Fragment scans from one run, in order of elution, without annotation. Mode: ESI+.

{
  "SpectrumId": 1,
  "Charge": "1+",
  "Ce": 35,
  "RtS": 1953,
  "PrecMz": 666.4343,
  "masses": [348.4204, 410.4191, 427.2261, 428.2493, 438.3829, 453.4658, 458.5039, 494.2315, 496.4304, 543.4482, 547.8340, 557.0620, 576.0990, 584.8316, 619.9884, 621.1058, 624.8265, 627.6503, 630.5814, 631.6861, 638.2333, 647.9844, 648.7101, 649.4671],
  "heights": [105, 85, 113, 207, 188, 255, 70, 244, 247, 267, 187, 294, 93, 240, 89, 101, 352, 165, 132, 132, 156, 999, 132, 411]
}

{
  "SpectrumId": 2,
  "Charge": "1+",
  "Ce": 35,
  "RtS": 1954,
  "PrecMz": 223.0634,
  "masses": [207.1173, 208.1549, 209.0374],
  "heights": [999, 179, 77]
}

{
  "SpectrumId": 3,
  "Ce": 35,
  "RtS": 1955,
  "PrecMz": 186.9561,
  "masses": [88.1185, 97.0121, 115.0466, 125.0722, 129.0024, 142.8990, 146.0074, 163.9027],
  "heights": [41, 171, 266, 205, 102, 253, 999, 95]
}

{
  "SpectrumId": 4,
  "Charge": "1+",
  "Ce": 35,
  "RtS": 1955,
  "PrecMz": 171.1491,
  "masses": [72.0967, 81.0816, 83.0585, 93.0403, 101.0791, 109.1213, 113.1429, 130.0833, 143.0700, 150.0535, 153.1619, 156.0053],
  "heights": [999, 38, 66, 54, 43, 44, 37, 231, 116, 68, 388, 78]
}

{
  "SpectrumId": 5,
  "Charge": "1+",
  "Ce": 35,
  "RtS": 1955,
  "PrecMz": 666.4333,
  "masses": [310.2986, 354.1856, 360.8191, 390.2748, 409.3268, 410.2512, 435.3402, 477.3013, 496.5330, 525.3831, 543.7940, 564.5445, 581.0572, 590.9260, 592.4431, 603.1723, 607.2806, 613.2038, 619.7253, 622.0615, 624.4996, 629.8146, 632.8829, 635.3176, 641.0051, 648.7328, 652.0660, 657.4057],
  "heights": [213, 187, 247, 460, 296, 542, 323, 263, 238, 201, 348, 201, 515, 303, 260, 386, 152, 300, 999, 759, 159, 298, 311, 176, 756, 290, 221, 933]
}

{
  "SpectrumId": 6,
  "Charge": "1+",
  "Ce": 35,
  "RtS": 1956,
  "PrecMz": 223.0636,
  "masses": [207.0929, 208.1431, 209.0374],
  "heights": [999, 201, 77]
}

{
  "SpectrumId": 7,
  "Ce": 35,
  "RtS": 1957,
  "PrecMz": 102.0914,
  "masses": [61.0880, 84.0870, 85.0799],
  "heights": [403, 427, 999]
}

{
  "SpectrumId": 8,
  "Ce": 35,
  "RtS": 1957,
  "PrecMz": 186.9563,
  "masses": [97.0729, 115.0410, 124.9883, 128.9396, 142.9822, 145.9893, 163.8748],
  "heights": [165, 275, 245, 80, 254, 999, 99]
}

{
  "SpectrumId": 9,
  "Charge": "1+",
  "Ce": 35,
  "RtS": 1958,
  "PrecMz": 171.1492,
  "masses": [72.0918, 129.0628, 130.0907, 153.1112, 154.0237, 162.1431],
  "heights": [999, 64, 231, 362, 46, 45]
}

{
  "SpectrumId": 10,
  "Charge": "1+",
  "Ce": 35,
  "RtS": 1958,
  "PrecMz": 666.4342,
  "masses": [190.0509, 251.0983, 265.1361, 308.8774, 327.1502, 330.0709, 355.3455, 385.2542, 391.1925, 410.4651, 434.3757, 477.5396, 478.4847, 493.5184, 496.5865, 525.4119, 526.3085, 544.6207, 598.9699, 606.0657, 609.2668, 620.1973, 625.1522, 629.3182, 637.8318, 646.9777, 648.3824, 648.9930],
  "heights": [111, 106, 119, 60, 107, 169, 134, 61, 71, 243, 301, 235, 104, 74, 297, 71, 93, 230, 71, 175, 101, 479, 102, 120, 125, 93, 999, 239]
}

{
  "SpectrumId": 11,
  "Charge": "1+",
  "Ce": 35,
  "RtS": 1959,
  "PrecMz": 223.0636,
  "masses": [207.1168, 208.0901, 209.0055],
  "heights": [999, 163, 92]
}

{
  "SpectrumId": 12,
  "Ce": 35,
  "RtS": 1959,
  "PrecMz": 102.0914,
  "masses": [60.1432, 74.1363, 81.6629, 90.3595],
  "heights": [563, 58, 999, 352]
}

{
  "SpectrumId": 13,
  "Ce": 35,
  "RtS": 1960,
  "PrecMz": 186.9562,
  "masses": [97.0208, 115.0799, 125.0528, 128.9212, 142.8717, 145.9125, 163.8941],
  "heights": [160, 248, 230, 99, 248, 999, 90]
}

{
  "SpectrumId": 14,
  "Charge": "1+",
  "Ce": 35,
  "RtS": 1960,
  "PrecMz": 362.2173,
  "masses": [238.0800, 256.0220, 272.1484, 306.0955],
  "heights": [89, 76, 999, 808]
}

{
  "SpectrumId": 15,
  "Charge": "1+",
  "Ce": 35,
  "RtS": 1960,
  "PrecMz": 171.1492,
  "masses": [59.9993, 76.9856, 100.9759, 120.8763, 129.1300, 130.0299, 135.1469, 143.0672, 150.0196, 153.1044, 156.0927, 162.0545],
  "heights": [61, 43, 229, 35, 211, 861, 181, 493, 438, 999, 281, 191]
}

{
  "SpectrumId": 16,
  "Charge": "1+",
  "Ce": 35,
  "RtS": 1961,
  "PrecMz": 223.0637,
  "masses": [207.0651, 208.1476, 209.0430],
  "heights": [999, 201, 80]
}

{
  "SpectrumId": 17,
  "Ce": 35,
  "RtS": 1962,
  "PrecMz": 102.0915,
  "masses": [56.0877, 57.9906, 83.9766, 85.0934, 91.0657, 99.0007],
  "heights": [79, 56, 322, 999, 35, 272]
}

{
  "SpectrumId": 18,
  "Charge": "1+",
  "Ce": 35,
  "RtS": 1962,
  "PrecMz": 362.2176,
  "masses": [238.0922, 256.0845, 272.1595, 306.0965],
  "heights": [114, 86, 999, 778]
}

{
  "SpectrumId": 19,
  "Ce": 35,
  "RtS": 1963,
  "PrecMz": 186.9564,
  "masses": [96.9856, 114.9834, 125.0554, 128.9865, 143.0392, 145.9307, 164.0180],
  "heights": [168, 287, 235, 90, 225, 999, 92]
}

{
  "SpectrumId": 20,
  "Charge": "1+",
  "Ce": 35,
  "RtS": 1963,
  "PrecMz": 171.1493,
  "masses": [72.0711, 89.0984, 153.0687],
  "heights": [136, 999, 66]
}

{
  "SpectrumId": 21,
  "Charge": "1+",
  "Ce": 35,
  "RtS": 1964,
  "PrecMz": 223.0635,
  "masses": [207.0635, 208.0571, 209.0746],
  "heights": [999, 197, 85]
}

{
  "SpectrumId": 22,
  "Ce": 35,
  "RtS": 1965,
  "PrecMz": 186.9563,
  "masses": [97.0923, 115.0695, 124.9761, 129.0302, 142.8823, 145.9359, 164.0105],
  "heights": [126, 290, 235, 79, 228, 999, 90]
}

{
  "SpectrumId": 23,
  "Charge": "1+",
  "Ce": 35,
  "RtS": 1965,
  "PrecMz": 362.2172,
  "masses": [238.0735, 256.1652, 272.1671, 299.1255, 306.0682, 344.1093],
  "heights": [87, 102, 999, 35, 856, 66]
}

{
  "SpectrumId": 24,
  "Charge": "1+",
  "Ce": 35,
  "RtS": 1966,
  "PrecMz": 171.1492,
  "masses": [90.0492, 111.1235, 112.1247, 121.1059, 125.0623, 127.0447, 129.0651, 130.0582, 135.0900, 141.1450, 142.8998, 150.1770, 153.0820, 153.9044, 155.0934, 156.1722, 161.9117],
  "heights": [51, 241, 37, 43, 182, 56, 241, 800, 168, 43, 125, 162, 999, 100, 48, 111, 170]
}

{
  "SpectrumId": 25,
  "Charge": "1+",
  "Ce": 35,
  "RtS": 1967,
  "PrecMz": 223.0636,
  "masses": [207.0570, 208.0865, 209.0473],
  "heights": [999, 193, 87]
}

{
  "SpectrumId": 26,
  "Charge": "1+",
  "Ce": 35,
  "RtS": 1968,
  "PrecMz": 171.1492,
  "masses": [72.0943, 101.1304, 111.0460, 129.8556, 150.1958, 153.1894, 156.1573],
  "heights": [999, 47, 67, 215, 71, 313, 36]
}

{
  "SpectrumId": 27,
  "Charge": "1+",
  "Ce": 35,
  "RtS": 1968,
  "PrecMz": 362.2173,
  "masses": [230.2052, 238.1824, 256.2438, 272.1581, 299.2334, 306.0507, 313.2656, 331.0995, 344.2580],
  "heights": [40, 103, 70, 999, 49, 698, 50, 33, 96]
}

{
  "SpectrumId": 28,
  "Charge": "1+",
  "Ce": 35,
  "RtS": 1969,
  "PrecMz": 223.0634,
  "masses": [207.0790, 208.0398, 209.0011],
  "heights": [999, 191, 89]
}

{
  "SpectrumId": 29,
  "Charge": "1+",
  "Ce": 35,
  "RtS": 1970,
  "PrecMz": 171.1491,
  "masses": [69.0452, 92.9009, 96.9659, 101.9529, 103.0945, 111.0052, 113.1101, 115.1311, 125.0511, 128.0928, 130.1310, 141.1660, 143.1648, 148.8270, 150.0359, 151.8149, 156.1089, 156.8144, 157.9473, 162.2089],
  "heights": [63, 41, 63, 40, 41, 213, 164, 80, 221, 47, 999, 159, 156, 31, 55, 158, 135, 111, 36, 247]
}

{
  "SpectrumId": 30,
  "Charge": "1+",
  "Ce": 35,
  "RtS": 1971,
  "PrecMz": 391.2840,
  "masses": [149.1058, 166.9799, 259.9193, 278.2573, 278.8816, 341.3551, 342.3536, 354.9686, 356.0666, 359.8608, 372.6937, 373.3353, 374.2827],
  "heights": [999, 193, 65, 39, 300, 100, 131, 50, 34, 53, 35, 51, 34]
}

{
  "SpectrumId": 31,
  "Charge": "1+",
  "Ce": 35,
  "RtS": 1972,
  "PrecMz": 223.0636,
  "masses": [207.0662, 208.0634, 209.0364],
  "heights": [999, 194, 92]
}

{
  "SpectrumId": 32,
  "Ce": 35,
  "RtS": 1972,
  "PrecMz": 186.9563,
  "masses": [88.1055, 97.0074, 114.9819, 125.0059, 129.0327, 142.9336, 145.9064, 163.9406],
  "heights": [32, 157, 295, 272, 75, 236, 999, 80]
}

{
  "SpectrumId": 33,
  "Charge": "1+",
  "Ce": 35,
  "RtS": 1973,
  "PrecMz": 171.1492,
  "masses": [72.0924, 89.0978, 130.1224, 153.0868],
  "heights": [165, 999, 46, 79]
}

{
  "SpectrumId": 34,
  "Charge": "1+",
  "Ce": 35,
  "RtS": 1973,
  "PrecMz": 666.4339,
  "masses": [272.1832, 278.2581, 336.3317, 340.0311, 406.1285, 410.4224, 413.4648, 469.1884, 471.0755, 478.4809, 483.5361, 496.4800, 518.1812, 525.2440, 528.1822, 551.3327, 573.3662, 594.1480, 605.0538, 620.2140, 620.9605, 631.0477, 631.9805, 648.0949, 649.3386, 657.0027],
  "heights": [775, 121, 385, 315, 415, 595, 409, 87, 465, 173, 322, 714, 80, 396, 165, 278, 607, 92, 185, 463, 517, 999, 161, 983, 188, 594]
}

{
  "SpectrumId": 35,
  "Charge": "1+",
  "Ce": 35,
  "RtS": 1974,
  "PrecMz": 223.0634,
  "masses": [207.0513, 208.0789, 209.0359],
  "heights": [999, 190, 94]
}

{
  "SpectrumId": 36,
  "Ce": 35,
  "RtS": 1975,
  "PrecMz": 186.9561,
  "masses": [97.0711, 114.9783, 124.9850, 128.9905, 143.0340, 146.0058, 163.9068],
  "heights": [150, 286, 240, 59, 218, 999, 79]
}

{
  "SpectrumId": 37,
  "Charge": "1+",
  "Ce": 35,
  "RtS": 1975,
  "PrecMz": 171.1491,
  "masses": [77.0588, 111.0752, 113.0006, 130.1011, 135.1573, 143.1695, 150.1087, 153.1582, 153.9791, 156.0721, 162.0120],
  "heights": [51, 86, 33, 681, 192, 120, 190, 999, 32, 92, 147]
}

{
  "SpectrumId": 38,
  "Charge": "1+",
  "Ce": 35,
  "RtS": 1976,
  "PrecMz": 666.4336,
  "masses": [302.9538, 316.2156, 325.1622, 338.0051, 353.7122, 393.7723, 428.4322, 469.4982, 494.4759, 496.4839, 527.5178, 567.9421, 576.7844, 578.1735, 580.9749, 603.3686, 612.2680, 614.3981, 620.7607, 624.0420, 624.6864, 628.3438, 631.4230, 634.4696, 637.0231, 642.3279, 647.6652, 648.4052],
  "heights": [53, 137, 110, 371, 56, 48, 84, 87, 187, 315, 184, 187, 44, 74, 50, 69, 134, 156, 135, 60, 205, 167, 96, 42, 151, 39, 218, 999]
}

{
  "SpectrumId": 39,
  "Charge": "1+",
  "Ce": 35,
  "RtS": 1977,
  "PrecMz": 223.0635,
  "masses": [207.0336, 208.0630, 209.0043],
  "heights": [999, 194, 90]
}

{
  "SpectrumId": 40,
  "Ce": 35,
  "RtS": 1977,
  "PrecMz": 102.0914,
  "masses": [84.0472, 85.0594],
  "heights": [277, 999]
}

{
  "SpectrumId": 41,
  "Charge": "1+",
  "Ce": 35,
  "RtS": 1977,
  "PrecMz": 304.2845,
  "masses": [122.1585, 262.9008, 286.1798, 287.0105],
  "heights": [999, 34, 75, 44]
}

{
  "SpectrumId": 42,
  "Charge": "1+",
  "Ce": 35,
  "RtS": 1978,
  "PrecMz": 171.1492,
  "masses": [72.1017, 89.1108, 130.0439, 153.1306],
  "heights": [154, 999, 46, 59]
}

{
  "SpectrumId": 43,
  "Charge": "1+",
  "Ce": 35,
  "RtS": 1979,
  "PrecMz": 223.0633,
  "masses": [207.1352, 208.0916, 209.0406],
  "heights": [999, 133, 66]
}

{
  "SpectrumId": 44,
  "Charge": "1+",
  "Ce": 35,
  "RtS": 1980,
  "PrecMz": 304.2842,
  "masses": [122.1293, 286.1903, 287.0155],
  "heights": [999, 100, 73]
}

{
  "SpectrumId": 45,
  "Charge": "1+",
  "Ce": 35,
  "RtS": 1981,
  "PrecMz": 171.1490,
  "masses": [72.0913, 101.1257, 109.0816, 130.0876, 135.1614, 143.1080, 150.1445, 153.1540, 156.1411, 162.0963],
  "heights": [999, 92, 33, 193, 85, 73, 97, 436, 31, 63]
}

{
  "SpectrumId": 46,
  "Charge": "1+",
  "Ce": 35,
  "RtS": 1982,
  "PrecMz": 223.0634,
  "masses": [207.0787, 208.0674, 209.0483],
  "heights": [999, 179, 95]
}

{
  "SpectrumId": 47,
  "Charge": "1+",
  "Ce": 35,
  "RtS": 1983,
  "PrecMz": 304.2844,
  "masses": [122.0829, 262.8485, 286.3578, 287.1468],
  "heights": [999, 51, 155, 209]
}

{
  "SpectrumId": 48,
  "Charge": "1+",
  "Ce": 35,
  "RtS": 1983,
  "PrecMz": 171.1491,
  "masses": [89.1132, 129.9980],
  "heights": [999, 46]
}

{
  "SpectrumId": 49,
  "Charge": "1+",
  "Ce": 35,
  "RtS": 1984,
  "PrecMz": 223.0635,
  "masses": [207.0675, 208.0994, 209.0359],
  "heights": [999, 194, 84]
}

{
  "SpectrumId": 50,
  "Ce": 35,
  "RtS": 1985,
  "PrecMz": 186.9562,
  "masses": [97.0267, 114.9953, 125.0310, 129.0993, 142.9395, 145.9357, 163.9563],
  "heights": [159, 289, 242, 84, 237, 999, 79]
}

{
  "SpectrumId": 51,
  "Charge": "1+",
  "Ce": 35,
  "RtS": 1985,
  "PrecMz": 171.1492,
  "masses": [89.1087, 153.1560],
  "heights": [999, 67]
}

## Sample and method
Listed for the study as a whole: Physcomitrium patens, blank sample
MS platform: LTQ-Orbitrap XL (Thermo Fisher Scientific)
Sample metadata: treatment: 18O treatment; tissue: gametophore; strain: Gransden; organism: Physcomitrium patens
Title: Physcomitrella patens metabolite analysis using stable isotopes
